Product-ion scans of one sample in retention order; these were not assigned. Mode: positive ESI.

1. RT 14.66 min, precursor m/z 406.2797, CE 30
65.545 : 632
68.506 : 617
71.191 : 618
88.112 : 999
175.870 : 570
198.653 : 635
228.998 : 630
265.453 : 573

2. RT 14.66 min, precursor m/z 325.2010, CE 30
52.792 : 873
82.595 : 954
85.111 : 876
93.605 : 815
98.768 : 983
222.346 : 999

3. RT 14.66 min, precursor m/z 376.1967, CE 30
73.805 : 632
88.112 : 999
152.526 : 560
156.804 : 591
266.721 : 624

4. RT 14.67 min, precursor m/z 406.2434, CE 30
79.758 : 764
205.432 : 861
301.607 : 999
320.809 : 887

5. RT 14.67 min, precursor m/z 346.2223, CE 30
70.612 : 852
72.782 : 891
119.303 : 882
189.624 : 871
260.336 : 999

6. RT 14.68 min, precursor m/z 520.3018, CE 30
102.055 : 999
137.096 : 448
307.312 : 411
338.025 : 456

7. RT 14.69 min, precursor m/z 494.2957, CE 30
54.875 : 808
76.749 : 850
84.579 : 999
124.069 : 809
237.235 : 794
373.080 : 884

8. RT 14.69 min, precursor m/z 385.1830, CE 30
109.064 : 999
121.875 : 716
126.052 : 760

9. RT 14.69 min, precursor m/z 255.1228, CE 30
111.044 : 999
153.831 : 897
195.139 : 826
246.112 : 696

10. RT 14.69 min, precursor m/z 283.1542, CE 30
53.617 : 999
67.203 : 817
70.499 : 802
100.280 : 810

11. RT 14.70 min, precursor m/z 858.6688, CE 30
184.073 : 999
800.617 : 85

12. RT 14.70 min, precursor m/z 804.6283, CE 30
86.097 : 33
87.100 : 20
125.000 : 35
184.073 : 999
185.077 : 409
186.078 : 348
187.081 : 72

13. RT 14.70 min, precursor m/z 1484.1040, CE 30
155.005 : 164
159.849 : 171
178.927 : 158
182.195 : 155
361.273 : 398
392.291 : 220
591.536 : 999
592.544 : 621

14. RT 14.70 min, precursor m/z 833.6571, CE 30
102.128 : 99
135.035 : 82
184.073 : 999
248.362 : 87

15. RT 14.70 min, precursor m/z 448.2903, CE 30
80.918 : 646
88.112 : 999
114.439 : 630
126.669 : 659
136.613 : 595
320.994 : 681

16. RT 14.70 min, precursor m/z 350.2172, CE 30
55.537 : 999
212.077 : 942

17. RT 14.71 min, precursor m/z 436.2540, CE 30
126.077 : 203
126.863 : 225
137.997 : 206
149.023 : 999
273.977 : 257

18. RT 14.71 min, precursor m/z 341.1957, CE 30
55.990 : 858
60.313 : 894
61.815 : 803
65.132 : 863
91.314 : 999
155.583 : 887
182.715 : 831

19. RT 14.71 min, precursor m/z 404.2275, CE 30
58.632 : 819
72.238 : 739
105.808 : 786
279.081 : 922
370.675 : 999

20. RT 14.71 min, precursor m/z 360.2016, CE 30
52.087 : 781
57.720 : 999
64.547 : 825
100.165 : 920
111.524 : 935
197.874 : 827
201.158 : 991
282.300 : 854

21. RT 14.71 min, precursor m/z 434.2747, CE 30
57.551 : 738
86.909 : 714
92.191 : 999
148.529 : 782
265.967 : 764

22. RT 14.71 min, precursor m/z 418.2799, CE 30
58.398 : 978
66.775 : 873
99.277 : 932
139.820 : 978
270.844 : 999
371.551 : 865

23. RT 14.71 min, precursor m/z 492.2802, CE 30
159.916 : 752
175.871 : 713
197.041 : 697
480.704 : 999

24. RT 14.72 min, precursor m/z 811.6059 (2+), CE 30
184.073 : 999
185.077 : 60
209.617 : 26
504.346 : 64
518.358 : 43
535.416 : 27
617.549 : 42
639.534 : 130
640.538 : 52
763.523 : 119
764.528 : 33
800.620 : 60
822.594 : 156
823.601 : 54

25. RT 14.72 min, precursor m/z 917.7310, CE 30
141.885 : 22
184.073 : 999
256.843 : 23
300.014 : 64
301.014 : 76
504.345 : 49
518.358 : 45
800.623 : 94

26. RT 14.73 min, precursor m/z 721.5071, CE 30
82.991 : 881
134.092 : 904
283.848 : 781
423.053 : 988
550.223 : 904
648.260 : 999

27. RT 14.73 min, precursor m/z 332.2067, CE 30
73.482 : 999
151.232 : 930
228.305 : 859

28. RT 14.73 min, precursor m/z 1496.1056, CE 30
184.075 : 86
247.142 : 77
311.298 : 101
338.997 : 66
361.274 : 409
392.293 : 146
595.107 : 79
603.534 : 999
604.543 : 94
970.969 : 74

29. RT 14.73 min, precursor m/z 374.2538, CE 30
270.579 : 991
337.631 : 999

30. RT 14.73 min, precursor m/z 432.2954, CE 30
57.462 : 816
62.106 : 868
88.112 : 999
302.137 : 751

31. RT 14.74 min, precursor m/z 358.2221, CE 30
77.468 : 803
80.973 : 986
88.570 : 826
109.244 : 843
125.396 : 999
136.780 : 958
161.272 : 920

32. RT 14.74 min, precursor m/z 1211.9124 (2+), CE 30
184.073 : 999
185.075 : 43
504.347 : 72
617.544 : 70
639.534 : 212
640.534 : 43
763.524 : 166
764.534 : 48
800.617 : 180
801.620 : 86
822.602 : 292
823.596 : 157
1211.911 : 63
1689.096 : 45

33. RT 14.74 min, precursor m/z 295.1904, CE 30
65.563 : 788
124.045 : 999
142.903 : 825
143.742 : 823

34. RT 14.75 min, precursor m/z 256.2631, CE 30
108.023 : 165
120.925 : 172
132.867 : 191
256.265 : 999

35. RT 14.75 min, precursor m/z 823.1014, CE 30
86.096 : 212
95.085 : 36
109.101 : 24
146.982 : 999
467.252 : 31
617.550 : 220
618.554 : 102
639.532 : 508
640.535 : 208
763.524 : 257
764.528 : 144

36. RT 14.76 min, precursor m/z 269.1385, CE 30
57.495 : 908
60.012 : 898
62.332 : 990
99.223 : 998
107.623 : 965
248.202 : 999

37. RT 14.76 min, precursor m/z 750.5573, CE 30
86.988 : 184
88.112 : 999
89.038 : 205
363.667 : 198
460.152 : 201

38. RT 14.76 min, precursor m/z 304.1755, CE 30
68.974 : 903
69.263 : 915
79.825 : 999
151.230 : 848

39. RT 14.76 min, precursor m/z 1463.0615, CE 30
184.073 : 999
275.697 : 585

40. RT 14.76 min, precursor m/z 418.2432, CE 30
51.675 : 922
61.197 : 999
85.682 : 817
88.689 : 747
93.444 : 770

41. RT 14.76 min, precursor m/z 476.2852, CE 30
51.032 : 979
113.108 : 999
148.124 : 987

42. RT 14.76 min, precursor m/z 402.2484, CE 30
83.811 : 783
115.979 : 804
126.277 : 898
199.812 : 835
217.571 : 890
282.425 : 998
324.459 : 999

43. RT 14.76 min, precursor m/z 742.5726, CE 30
83.085 : 406
95.085 : 334
97.101 : 286
111.116 : 322
248.928 : 256
273.742 : 300
479.966 : 262
601.556 : 999

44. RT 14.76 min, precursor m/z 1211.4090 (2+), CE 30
184.073 : 999
185.077 : 123
346.267 : 68
504.346 : 119
518.369 : 92
639.533 : 102
640.540 : 141
763.523 : 135
764.531 : 101
800.616 : 72
801.619 : 128
822.587 : 131
823.606 : 200
1186.133 : 73

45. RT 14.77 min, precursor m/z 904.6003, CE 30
146.982 : 999
184.073 : 570
480.560 : 224
617.554 : 369
639.532 : 498
763.526 : 860
822.600 : 877

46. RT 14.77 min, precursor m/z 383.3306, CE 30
56.592 : 200
56.679 : 223
60.582 : 225
76.784 : 215
80.170 : 217
90.275 : 210
116.881 : 215
354.287 : 201
383.330 : 999

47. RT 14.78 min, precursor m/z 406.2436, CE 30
51.115 : 901
59.869 : 888
63.613 : 999
69.799 : 951
70.622 : 981
98.411 : 904
130.372 : 919
197.843 : 972

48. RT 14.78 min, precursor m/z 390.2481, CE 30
50.023 : 132
71.086 : 130
149.023 : 999
167.033 : 138
246.204 : 141

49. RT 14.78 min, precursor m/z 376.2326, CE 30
50.717 : 497
59.467 : 519
60.839 : 609
88.112 : 999
93.432 : 553
99.044 : 892
199.876 : 561

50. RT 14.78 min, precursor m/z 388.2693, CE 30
63.557 : 435
88.112 : 999
104.583 : 562
230.386 : 470
281.422 : 568

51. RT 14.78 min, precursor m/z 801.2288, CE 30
86.096 : 27
184.073 : 999
185.076 : 41

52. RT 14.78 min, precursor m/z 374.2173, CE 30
59.828 : 987
61.424 : 999
86.066 : 816
89.132 : 825
90.468 : 864
91.253 : 916
91.261 : 828
198.785 : 947
296.690 : 885

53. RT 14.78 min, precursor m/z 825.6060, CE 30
146.981 : 404
166.141 : 53
184.073 : 999
185.075 : 61
210.760 : 55
520.969 : 62
597.365 : 56
620.563 : 84
641.534 : 125
642.542 : 187
765.521 : 101
766.535 : 154
779.394 : 64
825.601 : 107

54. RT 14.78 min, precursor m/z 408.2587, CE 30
52.588 : 853
53.401 : 820
121.874 : 769
160.490 : 784
195.120 : 999

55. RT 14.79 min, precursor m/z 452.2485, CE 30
80.988 : 765
124.003 : 814
133.086 : 999
239.149 : 999
400.653 : 812

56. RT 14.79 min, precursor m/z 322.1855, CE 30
90.299 : 999
241.489 : 941

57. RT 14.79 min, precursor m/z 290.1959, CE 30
61.254 : 290
114.188 : 385
127.075 : 423
169.086 : 999

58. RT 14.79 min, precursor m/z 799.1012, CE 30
86.097 : 57
146.982 : 71
184.073 : 999

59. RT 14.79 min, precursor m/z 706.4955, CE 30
283.149 : 432
551.334 : 618
565.517 : 999
607.397 : 624

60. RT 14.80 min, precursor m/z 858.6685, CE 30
184.073 : 999
800.617 : 71

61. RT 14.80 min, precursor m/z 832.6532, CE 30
150.243 : 24
184.073 : 999
774.602 : 76

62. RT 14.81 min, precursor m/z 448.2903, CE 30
51.613 : 453
88.112 : 999
94.831 : 455
134.039 : 488
231.418 : 444

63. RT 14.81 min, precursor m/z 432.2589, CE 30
88.112 : 999
195.008 : 261
339.299 : 273
355.284 : 298

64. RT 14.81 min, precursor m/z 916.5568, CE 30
184.073 : 602
230.001 : 194
300.014 : 999
306.981 : 214
358.921 : 211
469.771 : 216
504.344 : 570
518.361 : 390

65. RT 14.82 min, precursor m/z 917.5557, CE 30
184.073 : 999
300.016 : 81
301.013 : 107
504.344 : 86
518.365 : 66
701.260 : 30
800.622 : 100
902.080 : 30

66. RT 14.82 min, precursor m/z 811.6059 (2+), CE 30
184.073 : 999
185.076 : 25
504.345 : 35
518.361 : 23
617.550 : 25
639.532 : 60
640.536 : 25
763.524 : 48
764.528 : 23
800.616 : 31
822.597 : 71
823.601 : 39

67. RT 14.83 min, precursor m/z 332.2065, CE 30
71.509 : 851
76.084 : 863
78.676 : 878
83.812 : 910
88.112 : 999
215.169 : 921
215.702 : 933
227.678 : 892
235.537 : 817

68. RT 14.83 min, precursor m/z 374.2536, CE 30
58.098 : 620
88.112 : 999
93.384 : 585
125.686 : 622
137.462 : 665

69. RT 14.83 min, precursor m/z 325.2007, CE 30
52.556 : 939
83.559 : 830
84.142 : 941
97.788 : 999

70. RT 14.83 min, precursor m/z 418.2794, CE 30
88.112 : 957
164.491 : 634
226.838 : 735
227.629 : 838
256.682 : 999
398.356 : 645

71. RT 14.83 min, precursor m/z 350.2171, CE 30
57.837 : 761
78.525 : 999
101.240 : 838
151.655 : 993

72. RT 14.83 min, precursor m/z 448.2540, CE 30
88.112 : 999
125.032 : 323
201.130 : 315
403.975 : 323

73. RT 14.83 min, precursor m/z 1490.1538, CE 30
184.073 : 999
185.078 : 74
801.604 : 74
1075.770 : 63

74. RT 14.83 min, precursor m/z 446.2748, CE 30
64.734 : 520
88.112 : 999
148.333 : 408
195.657 : 397

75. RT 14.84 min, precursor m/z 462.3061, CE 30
88.112 : 999
97.065 : 715
123.080 : 610
129.149 : 549
376.307 : 534

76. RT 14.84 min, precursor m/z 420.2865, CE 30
53.491 : 814
59.145 : 914
78.817 : 999
83.403 : 924
161.671 : 835
180.798 : 863
198.068 : 799
412.507 : 870

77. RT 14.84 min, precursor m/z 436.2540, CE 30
62.888 : 118
71.086 : 139
113.881 : 114
120.148 : 105
149.023 : 999
167.034 : 226
269.007 : 120

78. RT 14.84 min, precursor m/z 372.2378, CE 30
68.952 : 340
88.112 : 999
145.830 : 331
342.305 : 296

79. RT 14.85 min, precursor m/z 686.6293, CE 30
77.962 : 865
78.033 : 999
79.927 : 932
101.110 : 907
114.156 : 970
182.854 : 946
218.955 : 921
238.947 : 900
251.128 : 927
251.760 : 934
343.290 : 897
437.831 : 929
448.872 : 921
514.058 : 925

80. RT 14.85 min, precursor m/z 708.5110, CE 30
156.186 : 66
172.117 : 71
179.080 : 78
439.204 : 139
495.266 : 927
496.269 : 97
551.329 : 999
567.528 : 196
607.393 : 906
663.448 : 406

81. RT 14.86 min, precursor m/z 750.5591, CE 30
85.101 : 48
88.112 : 999
120.966 : 78
164.009 : 104
184.073 : 98
218.790 : 46
448.679 : 46
561.632 : 47
609.519 : 63
707.501 : 221

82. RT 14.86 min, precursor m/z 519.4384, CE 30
58.916 : 139
59.060 : 282
88.056 : 131
128.941 : 102
163.996 : 116
174.899 : 123
308.334 : 124
519.440 : 999

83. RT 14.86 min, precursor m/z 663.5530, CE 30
383.140 : 50
439.204 : 263
440.203 : 34
495.266 : 999
496.269 : 129
551.328 : 591
552.333 : 82
603.532 : 55
607.389 : 253
608.391 : 47
663.556 : 854

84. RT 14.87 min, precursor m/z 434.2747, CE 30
51.116 : 455
54.739 : 392
56.489 : 416
57.070 : 494
88.112 : 999
111.118 : 379
240.599 : 454
370.487 : 448

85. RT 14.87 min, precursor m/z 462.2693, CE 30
57.069 : 306
88.112 : 999
121.101 : 416
199.840 : 316
302.819 : 357

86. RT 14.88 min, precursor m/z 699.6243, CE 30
113.060 : 999
185.080 : 565
309.266 : 532
525.989 : 628
685.435 : 635

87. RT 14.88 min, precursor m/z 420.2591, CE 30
59.060 : 999
59.190 : 700
113.281 : 759
125.796 : 761
128.329 : 891

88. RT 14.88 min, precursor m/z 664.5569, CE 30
331.185 : 46
384.146 : 48
439.205 : 128
440.202 : 236
495.264 : 425
496.269 : 999
497.281 : 51
551.333 : 183
552.330 : 637
553.331 : 59
603.537 : 50
607.394 : 49
608.397 : 292
664.559 : 789

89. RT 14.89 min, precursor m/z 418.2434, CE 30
88.112 : 999
143.124 : 507
199.795 : 499
292.765 : 542
365.256 : 487

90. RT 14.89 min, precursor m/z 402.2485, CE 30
82.025 : 576
88.112 : 999
102.128 : 664
154.165 : 463

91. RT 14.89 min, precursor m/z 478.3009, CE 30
88.112 : 999
120.213 : 82
164.323 : 90
275.532 : 98

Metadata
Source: Caenorhabditis elegans
Mass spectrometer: Thermo Orbitrap ID-X Tribrid
Study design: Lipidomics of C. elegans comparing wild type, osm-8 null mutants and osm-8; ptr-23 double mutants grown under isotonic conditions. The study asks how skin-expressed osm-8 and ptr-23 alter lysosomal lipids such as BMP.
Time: day 1 adult
Material: whole worms (day 1 adults)
Method: positive mode lipidomics, C18
Medium: NGM plates with OP50, 51 mM NaCl
Genotype: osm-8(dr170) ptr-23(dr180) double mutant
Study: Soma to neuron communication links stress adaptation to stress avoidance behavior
